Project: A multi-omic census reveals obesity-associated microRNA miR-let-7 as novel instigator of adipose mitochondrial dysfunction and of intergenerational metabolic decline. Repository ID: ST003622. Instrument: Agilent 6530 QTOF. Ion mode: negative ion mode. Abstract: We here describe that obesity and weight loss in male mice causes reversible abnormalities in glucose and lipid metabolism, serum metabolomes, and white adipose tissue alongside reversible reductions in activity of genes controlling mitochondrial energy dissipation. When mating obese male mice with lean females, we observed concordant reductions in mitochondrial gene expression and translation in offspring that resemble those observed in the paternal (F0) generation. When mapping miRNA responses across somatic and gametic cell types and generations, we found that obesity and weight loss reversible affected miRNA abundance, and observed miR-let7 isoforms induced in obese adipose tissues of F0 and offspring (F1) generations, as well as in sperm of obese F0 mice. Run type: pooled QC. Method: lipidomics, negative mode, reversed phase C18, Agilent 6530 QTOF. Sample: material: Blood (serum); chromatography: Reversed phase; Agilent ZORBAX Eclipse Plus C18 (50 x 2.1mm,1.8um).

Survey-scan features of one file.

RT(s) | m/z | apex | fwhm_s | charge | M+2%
770 | 270.093 | 1.2e3 | 14 | - | -
770 | 202.068 | 1.1e3 | 9 | - | -
771 | 456.999 | 1.9e3 | 54 | - | -
771 | 307.029 | 2.5e3 | 34 | - | -
771 | 101.001 | 2.3e3 | 16 | - | -
772 | 146.970 | 1.1e3 | 2 | - | -
772 | 99.007 | 1.1e3 | 55 | - | -
772 | 551.218 | 2.1e3 | 7 | - | -
772 | 309.172 | 1.5e3 | 5 | - | -
772 | 359.188 | 1.3e3 | 22 | - | -
772 | 859.015 | 1.2e3 | 36 | - | -
772 | 337.232 | 1.2e3 | 11 | - | -
772 | 102.934 | 1.2e3 | 14 | - | -
772 | 139.009 | 1.1e3 | 7 | - | -
773 | 447.018 | 3.2e3 | 11 | - | -
773 | 1119.025 | 1.3e3 | 52 | - | -
773 | 888.996 | 1.1e3 | 10 | - | -
773 | 875.012 | 1.1e3 | 39 | - | -
773 | 198.044 | 1.1e3 | 5 | - | -
773 | 520.965 | 2.4e3 | 41 | - | -
773 | 465.017 | 1.5e3 | 7 | - | -
773 | 303.001 | 1.5e3 | 18 | - | -
773 | 325.183 | 1.3e3 | 49 | - | -
773 | 142.115 | 1.3e3 | 3 | - | -
773 | 261.137 | 1.1e3 | 4 | - | -
774 | 221.000 | 1.6e3 | 11 | - | -
774 | 693.013 | 1.6e3 | 3 | - | -
774 | 827.026 | 1.3e3 | 2 | - | -
774 | 421.154 | 1.1e3 | 19 | - | -
774 | 486.986 | 1.2e3 | 5 | - | -
775 | 605.002 | 1.8e3 | 6 | - | -
775 | 717.031 | 1.7e3 | 5 | - | -
775 | 775.011 | 1.6e3 | 43 | - | -
775 | 286.184 | 1.2e3 | 2 | - | -
775 | 289.024 | 1.2e3 | 4 | - | -
775 | 139.005 | 1.2e3 | 4 | - | -
775 | 895.006 | 1.2e3 | 6 | - | -
775 | 363.136 | 1.1e3 | 9 | - | -
775 | 1201.014 | 1.1e3 | 24 | - | -
775 | 724.998 | 1.5e3 | 72 | - | -
